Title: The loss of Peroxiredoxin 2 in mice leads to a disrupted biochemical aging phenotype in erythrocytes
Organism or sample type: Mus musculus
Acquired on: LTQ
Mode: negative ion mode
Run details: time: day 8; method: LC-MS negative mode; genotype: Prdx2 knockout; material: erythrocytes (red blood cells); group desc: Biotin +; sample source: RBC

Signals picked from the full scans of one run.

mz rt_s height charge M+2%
485.8 293 1.1e3 - -
476.1 293 1.0e3 - -
572.0 293 1.0e3 - -
272.7 293 2.4e3 - -
206.4 293 2.3e3 - -
617.5 293 1.2e3 - -
433.0 293 1.2e3 - -
323.1 293 1.1e3 - -
321.5 293 9.9e2 - -
569.8 293 9.8e2 - -
516.3 294 3.0e3 1 -
328.5 294 2.4e3 - -
258.5 294 1.2e3 - -
494.6 294 1.1e3 - -
387.4 294 2.0e3 - -
352.2 294 1.7e3 - -
372.6 294 1.7e3 - -
524.7 294 1.4e3 - -
458.2 294 1.0e3 - -
459.4 294 1.0e3 - -
325.2 295 3.8e3 - -
474.4 295 1.7e3 - -
309.1 295 1.7e3 - -
434.4 295 1.6e3 - -
497.9 295 9.6e2 - -
326.4 295 2.4e3 - -
363.8 295 2.3e3 - -
510.3 295 1.9e3 - -
542.7 295 1.5e3 - -
489.3 295 1.4e3 - -
362.3 295 1.3e3 - -
849.2 295 1.2e3 - -
468.4 295 1.0e3 - -
334.6 295 9.9e3 - -
249.3 295 7.7e3 - -
364.4 295 6.6e3 1 -
273.0 295 4.8e3 - -
708.3 295 4.1e3 - -
197.1 295 3.8e3 - -
234.2 295 3.7e3 - -
294.1 295 3.4e3 - -
142.3 295 3.4e3 - -
556.2 295 3.2e3 - -
809.0 295 2.9e3 - -
685.3 295 2.8e3 - -
833.0 295 2.7e3 - -
606.3 295 2.5e3 - -
350.8 295 2.5e3 - -
693.9 295 2.2e3 - -
392.1 295 2.2e3 - -
202.2 295 2.2e3 - -
430.1 295 2.1e3 - -
372.0 295 2.0e3 - -
508.5 295 2.0e3 - -
498.3 295 1.9e3 - -
463.8 295 1.8e3 - -
415.1 295 1.7e3 - -
460.7 295 1.5e3 - -
674.9 295 1.5e3 - -
402.9 295 1.4e3 - -
683.4 295 1.3e3 - -
210.1 296 5.6e3 - -
378.7 296 5.4e3 - -
248.3 296 2.7e3 - -
686.3 296 2.6e3 - -
420.5 296 2.6e3 - -
407.9 296 2.6e3 - -
523.4 296 2.3e3 - -
110.1 296 2.2e3 - -
847.4 296 2.2e3 - -
126.1 296 2.1e3 - -
438.8 296 1.8e3 - -
373.1 296 1.7e3 - -
349.3 296 1.7e3 - -
240.2 296 1.7e3 - -
586.1 296 1.6e3 - -
226.0 296 1.6e3 - -
868.2 296 1.5e3 - -
475.2 296 1.5e3 - -
518.4 296 1.5e3 - -
451.3 296 1.4e3 - -
513.9 296 1.4e3 - -
456.7 296 1.4e3 - -
467.8 296 1.3e3 - -
427.4 296 1.3e3 - -
398.3 296 1.2e3 - -
469.6 296 1.0e3 - -
571.3 296 1.0e3 - -
629.5 296 1.0e3 - -
375.5 296 9.9e2 - -
378.3 296 3.9e3 - -
385.1 296 3.2e3 - -
221.2 296 3.2e3 - -
733.5 296 3.0e3 - -
194.3 296 2.9e3 - -
605.9 296 2.9e3 - -
264.4 296 2.8e3 - -
396.6 296 2.6e3 - -
302.8 296 2.5e3 - -
263.1 296 2.5e3 - -
353.0 296 2.4e3 - -
246.3 296 2.2e3 - -
399.3 296 2.2e3 - -
490.0 296 2.2e3 - -
274.1 296 2.2e3 - -
589.9 296 2.1e3 - -
639.4 296 1.8e3 - -
308.4 296 1.8e3 - -
389.2 296 1.7e3 - -
568.6 296 1.5e3 - -
551.9 296 1.4e3 - -
856.4 296 1.3e3 - -
875.3 296 1.3e3 - -
444.3 296 1.2e3 - -
514.7 296 1.2e3 - -
424.4 296 1.1e3 - -
555.6 296 1.1e3 - -
492.9 296 1.0e3 - -
235.2 297 9.7e3 - -
376.2 297 7.3e3 1 -
266.4 297 5.8e3 - -
242.4 297 4.5e3 - -
286.7 297 3.8e3 - -
481.3 297 2.4e3 - -
393.5 297 2.3e3 - -
557.0 297 2.0e3 - -
361.4 297 1.5e3 - -
406.2 297 1.5e3 - -
485.5 297 1.5e3 - -
458.6 297 1.4e3 - -
490.7 297 1.3e3 - -
666.0 297 1.2e3 - -
854.5 297 3.1e3 - -
496.5 297 2.7e3 1 -
357.4 297 2.3e3 - -
429.0 297 2.0e3 - -
374.6 297 1.7e3 - -
500.4 297 1.4e3 - -
354.2 297 1.3e3 - -
598.1 297 1.2e3 - -
322.4 297 1.0e3 - -
822.2 297 3.2e3 - -
174.2 297 2.9e3 - -
287.1 297 2.5e3 - -
326.2 297 2.2e3 - -
607.0 297 2.1e3 - -
442.5 297 1.5e3 - -
206.2 297 1.5e3 - -
312.4 298 5.1e3 - -
360.3 298 3.1e3 - -
384.7 298 1.6e3 - -
433.3 298 1.5e3 - -
492.4 298 1.4e3 - -
542.3 298 1.3e3 - -
452.5 298 1.2e3 - -
435.2 298 9.8e2 - -
441.3 298 1.4e3 - -
539.9 298 1.2e3 - -
429.5 298 1.1e3 - -
722.3 298 1.0e3 - -
480.2 299 2.6e3 - -
432.4 299 1.7e3 - -
694.1 299 1.5e3 - -
450.6 299 1.3e3 - -
405.0 299 1.2e3 - -
296.3 299 1.1e3 - -
584.7 299 1.1e3 - -
427.8 299 1.0e3 - -
482.2 299 1.0e3 - -
833.6 299 1.0e3 - -
426.0 299 1.0e3 - -
603.8 299 9.4e2 - -
456.3 299 3.4e3 1 -
398.9 299 2.5e3 - -
365.2 299 1.7e3 - -
392.6 299 1.6e3 - -
290.3 299 1.5e3 - -
391.9 299 1.4e3 - -
455.4 299 1.2e3 - -
791.2 299 1.1e3 - -
402.3 299 1.1e3 - -
250.3 300 8.9e3 - -
526.1 300 2.3e3 - -
302.3 300 1.6e3 - -
431.3 300 1.4e3 - -
262.4 300 1.4e3 - -
369.4 300 1.3e3 - -
258.5 300 1.3e3 - -
446.5 300 1.1e3 - -
272.7 300 2.2e3 - -
268.3 300 2.0e3 - -
363.2 300 1.5e3 - -
441.9 300 1.4e3 - -
527.3 300 1.3e3 - -
308.6 300 1.1e3 - -
802.4 300 1.1e3 - -
423.5 300 9.9e2 - -
327.2 301 9.4e3 - -
631.1 301 3.8e3 - -
449.2 301 3.5e3 - -
399.1 301 3.1e3 - -
450.1 301 2.5e3 1 -
653.1 301 1.8e3 1 -
321.7 301 1.4e3 - -
416.5 301 1.3e3 - -
510.2 301 1.1e3 - -
266.4 301 9.3e3 - -
504.1 301 3.8e3 1 -
338.5 301 2.0e3 - -
325.3 302 5.6e3 - -
702.2 302 1.1e3 - -
99.2 302 7.7e3 - -
386.8 302 1.7e3 - -
490.3 302 1.4e3 - -
346.1 302 1.0e3 - -
373.0 303 3.3e3 - -
700.3 303 1.1e3 1 -
403.1 303 3.6e3 1 -
408.6 303 2.4e3 - -
470.2 303 1.9e3 - -
372.7 303 1.3e3 - -
445.7 303 1.3e3 - -
518.2 303 9.8e2 - -
298.3 304 9.9e3 - -
448.1 304 5.1e3 - -
210.4 304 2.9e3 - -
262.3 304 2.6e3 - -
353.0 304 1.7e3 - -
304.1 304 1.2e3 - -
816.3 304 9.7e2 - -
291.4 304 1.0e4 - -
221.2 304 5.1e3 - -
510.3 304 2.4e3 - -
763.7 304 1.8e3 - -
288.5 304 1.7e3 - -
442.6 304 1.6e3 - -
497.3 304 1.5e3 1 -
276.2 304 1.5e3 - -
391.9 304 1.3e3 - -
580.3 304 1.2e3 - -
479.8 304 1.2e3 - -
566.3 304 1.0e3 - -
451.2 304 1.0e3 - -
520.4 304 9.6e2 - -
267.2 305 1.1e4 - -
449.2 305 6.1e3 - -
379.0 305 6.0e3 - -
648.1 305 4.7e3 1 21
509.9 305 2.8e3 - -
386.4 305 1.6e3 - -
545.3 305 9.4e2 - -
715.4 305 9.3e2 - -
299.2 305 6.4e3 1 -
392.8 305 2.4e3 - -
422.9 305 2.2e3 - -
634.2 305 2.0e3 - -
464.3 305 1.4e3 - -
433.3 305 1.2e3 - -
834.1 305 3.6e3 - -
848.1 305 2.0e3 - -
471.3 305 1.5e3 - -
482.9 305 1.4e3 - -
684.5 305 1.1e3 - -
523.4 305 9.6e2 - -
266.4 306 1.1e4 - -
228.4 306 8.1e3 - -
377.1 306 6.4e3 - -
265.3 306 5.4e3 - -
505.6 306 1.9e3 - -
459.0 306 1.4e3 - -
754.2 306 1.2e3 - -
428.4 306 1.2e3 - -
742.4 306 1.0e3 - -
206.4 306 1.2e4 - -
348.8 306 4.9e3 - -
344.3 306 3.9e3 - -
375.3 306 2.6e3 - -
224.2 306 2.0e3 - -
410.3 306 1.6e3 - -
479.3 306 1.3e3 - -
698.3 306 1.2e3 - -
469.4 306 1.1e3 - -
487.1 306 1.0e3 - -
537.8 306 9.7e2 - -
335.0 307 1.2e4 1 -
330.5 307 8.3e3 - -
424.3 307 4.0e3 - -
366.2 307 2.0e3 - -
478.2 307 1.7e3 - -
589.2 307 1.2e3 - -
496.6 307 1.1e3 - -
585.9 307 1.0e3 - -
337.3 307 7.2e3 - -
524.4 307 2.2e3 - -
584.0 307 2.0e3 - -
437.3 307 1.7e3 - -
443.9 307 1.4e3 - -
729.3 307 1.3e3 - -
459.7 307 1.1e3 - -
525.5 308 1.6e3 - -
746.8 308 1.0e3 - -
790.4 308 9.6e2 - -
357.2 308 5.9e3 - -
831.9 308 3.5e3 - -
456.9 308 2.1e3 - -
901.7 308 1.9e3 - -
734.2 308 1.7e3 - -
530.6 308 1.7e3 - -
662.2 308 1.7e3 - -
380.2 308 1.6e3 - -
517.3 308 1.5e3 - -
810.2 308 1.4e3 - -
452.2 308 1.1e3 - -
263.3 308 9.8e3 - -
309.4 308 8.1e3 - -
300.5 308 3.9e3 - -
712.3 308 2.8e3 1 -
516.9 308 2.5e3 - -
430.4 308 1.5e3 - -
576.3 308 1.1e3 - -
872.3 308 1.0e3 - -
985.4 308 1.0e3 - -
619.4 308 9.8e2 - -
376.0 309 5.5e3 - -
389.4 309 5.0e3 - -
365.2 309 4.3e3 - -
501.3 309 3.5e3 - -
302.2 309 2.7e3 - -
540.4 309 2.5e3 - -
452.6 309 2.1e3 - -
394.5 309 2.0e3 - -
861.7 309 1.8e3 - -
869.4 309 1.3e3 - -
370.8 309 1.0e4 - -
375.0 309 4.1e3 - -
178.2 309 3.8e3 - -
352.5 309 2.9e3 - -
455.3 309 2.1e3 - -
441.1 309 1.8e3 - -
481.2 309 1.8e3 - -
421.5 309 1.3e3 - -
566.1 309 1.3e3 - -
464.5 309 9.7e2 - -
498.4 310 1.3e3 - -
379.3 310 6.5e3 - -
424.3 310 4.5e3 - -
442.7 310 2.8e3 - -
477.0 310 2.7e3 - -
658.3 310 2.5e3 - -
836.1 310 2.0e3 - -
532.2 310 1.5e3 - -
901.2 310 1.2e3 - -
503.3 310 1.2e3 - -
435.3 310 1.1e3 - -
768.3 310 1.1e3 - -
291.3 311 1.0e4 - -
265.4 311 8.7e3 - -
370.3 311 2.1e3 - -
646.7 311 1.5e3 - -
750.5 311 1.2e3 - -
749.4 311 1.0e3 - -
355.3 311 8.5e3 - -
380.3 311 6.6e3 - -
288.1 311 5.8e3 - -
756.2 311 5.3e3 - -
377.5 311 4.6e3 - -
474.5 311 3.7e3 - -
248.4 311 3.0e3 - -
656.2 311 2.4e3 1 -
217.1 311 2.3e3 - -
489.4 311 2.0e3 - -
620.5 311 1.6e3 - -
408.6 311 1.3e3 - -
631.0 311 1.2e3 - -
276.1 311 1.1e3 - -
878.4 311 9.9e2 - -
660.3 311 9.5e2 - -
305.2 311 1.2e4 1 -
416.2 311 4.4e3 - -
268.4 311 4.3e3 - -
430.0 311 3.6e3 - -
848.2 311 3.4e3 1 -
230.1 311 3.0e3 - -
342.6 311 2.7e3 - -
496.5 311 2.4e3 - -
431.2 311 2.3e3 - -
698.3 311 1.5e3 - -
593.3 311 1.3e3 - -
640.4 312 3.2e3 - -
140.4 312 2.9e3 - -
740.3 312 2.3e3 - -
451.2 312 1.8e3 - -
526.6 312 1.6e3 - -
497.2 312 1.5e3 - -
569.5 312 1.0e3 - -
747.2 312 9.4e2 - -
404.3 312 1.2e4 - -
221.3 312 8.2e3 - -
338.3 312 8.0e3 - -
232.1 312 3.2e3 - -
